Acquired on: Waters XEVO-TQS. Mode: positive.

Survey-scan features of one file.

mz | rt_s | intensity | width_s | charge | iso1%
370.026 | 551 | 1.9e7 | 39 | - | -
388.843 | 551 | 1.9e7 | 64 | - | -
370.154 | 551 | 1.8e7 | 40 | - | -
370.410 | 551 | 1.3e7 | 22 | - | -
361.385 | 551 | 1.3e7 | 59 | - | -
360.105 | 552 | 2.9e7 | 79 | - | -
242.719 | 552 | 1.9e7 | 71 | - | -
242.783 | 552 | 1.8e7 | 75 | - | -
370.090 | 552 | 1.8e7 | 46 | - | -
383.723 | 552 | 1.7e7 | 28 | - | -
370.346 | 552 | 1.6e7 | 39 | - | -
369.834 | 552 | 1.5e7 | 37 | - | -
313.957 | 552 | 1.5e7 | 46 | - | -
314.341 | 552 | 1.4e7 | 27 | - | -
384.299 | 552 | 1.4e7 | 24 | - | -
313.893 | 552 | 1.3e7 | 33 | - | -
391.723 | 552 | 1.3e7 | 31 | - | -
404.524 | 553 | 1.3e8 | 84 | - | -
383.147 | 553 | 6.5e7 | 26 | - | -
241.631 | 553 | 6.5e7 | 70 | - | -
383.275 | 553 | 5.6e7 | 31 | - | -
383.339 | 553 | 5.4e7 | 27 | - | -
349.032 | 553 | 3.9e7 | 79 | - | -
345.832 | 553 | 3.0e7 | 65 | - | -
270.754 | 553 | 2.4e7 | 33 | - | -
383.595 | 553 | 2.3e7 | 26 | - | -
271.074 | 553 | 2.3e7 | 31 | - | -
401.516 | 553 | 2.1e7 | 38 | - | -
401.580 | 553 | 1.7e7 | 36 | - | -
611.901 | 553 | 1.6e7 | 5 | - | -
612.029 | 553 | 1.6e7 | 5 | - | -
611.965 | 553 | 1.5e7 | 10 | - | -
314.149 | 553 | 1.4e7 | 49 | - | -
405.484 | 554 | 1.3e8 | 103 | - | -
382.891 | 554 | 6.1e7 | 31 | - | -
404.460 | 554 | 5.2e7 | 53 | - | -
346.216 | 554 | 4.3e7 | 43 | - | -
382.571 | 554 | 4.2e7 | 31 | - | -
401.004 | 554 | 4.2e7 | 30 | - | -
346.152 | 554 | 4.1e7 | 56 | - | -
400.748 | 554 | 4.1e7 | 32 | - | -
400.940 | 554 | 4.0e7 | 28 | - | -
345.960 | 554 | 4.0e7 | 62 | - | -
346.344 | 554 | 3.7e7 | 49 | - | -
345.768 | 554 | 3.7e7 | 50 | - | -
383.403 | 554 | 3.7e7 | 32 | - | -
346.280 | 554 | 3.6e7 | 56 | - | -
241.567 | 554 | 3.5e7 | 66 | - | -
345.896 | 554 | 3.3e7 | 69 | - | -
360.041 | 554 | 2.8e7 | 73 | - | -
345.640 | 554 | 2.6e7 | 58 | - | -
346.472 | 554 | 2.6e7 | 62 | - | -
271.202 | 554 | 2.5e7 | 30 | - | -
362.217 | 554 | 2.0e7 | 77 | - | -
345.576 | 554 | 1.6e7 | 42 | - | -
611.837 | 554 | 1.4e7 | 7 | - | -
612.093 | 554 | 1.4e7 | 7 | - | -
612.157 | 554 | 1.3e7 | 6 | - | -
387.179 | 555 | 1.3e8 | 92 | - | -
399.916 | 555 | 1.3e8 | 29 | - | -
400.172 | 555 | 1.3e8 | 30 | - | -
399.980 | 555 | 1.3e8 | 30 | - | -
400.236 | 555 | 1.2e8 | 29 | - | -
400.044 | 555 | 1.2e8 | 30 | - | -
400.300 | 555 | 1.2e8 | 28 | - | -
399.660 | 555 | 1.0e8 | 31 | - | -
400.364 | 555 | 1.0e8 | 28 | - | -
400.428 | 555 | 8.3e7 | 32 | - | -
400.492 | 555 | 6.6e7 | 32 | - | -
400.620 | 555 | 4.9e7 | 30 | - | -
400.684 | 555 | 4.4e7 | 33 | - | -
401.132 | 555 | 4.3e7 | 29 | - | -
401.324 | 555 | 4.2e7 | 31 | - | -
401.452 | 555 | 2.6e7 | 29 | - | -
271.138 | 555 | 2.2e7 | 31 | - | -
389.099 | 555 | 1.9e7 | 64 | - | -
242.911 | 555 | 1.8e7 | 73 | - | -
271.330 | 555 | 1.7e7 | 31 | - | -
383.787 | 555 | 1.7e7 | 26 | - | -
358.185 | 555 | 1.5e7 | 69 | - | -
391.851 | 555 | 1.5e7 | 20 | - | -
386.795 | 556 | 1.3e8 | 86 | - | -
386.859 | 556 | 1.3e8 | 90 | - | -
386.923 | 556 | 1.3e8 | 96 | - | -
386.987 | 556 | 1.3e8 | 92 | - | -
387.051 | 556 | 1.3e8 | 96 | - | -
387.115 | 556 | 1.3e8 | 96 | - | -
400.108 | 556 | 1.3e8 | 30 | - | -
399.852 | 556 | 1.2e8 | 29 | - | -
399.788 | 556 | 1.2e8 | 29 | - | -
399.724 | 556 | 1.1e8 | 31 | - | -
241.951 | 556 | 9.3e7 | 78 | - | -
399.596 | 556 | 9.0e7 | 30 | - | -
383.083 | 556 | 6.6e7 | 26 | - | -
383.019 | 556 | 6.4e7 | 27 | - | -
382.955 | 556 | 6.1e7 | 26 | - | -
382.827 | 556 | 6.0e7 | 28 | - | -
383.211 | 556 | 5.7e7 | 31 | - | -
399.532 | 556 | 5.7e7 | 31 | - | -
382.699 | 556 | 5.5e7 | 26 | - | -
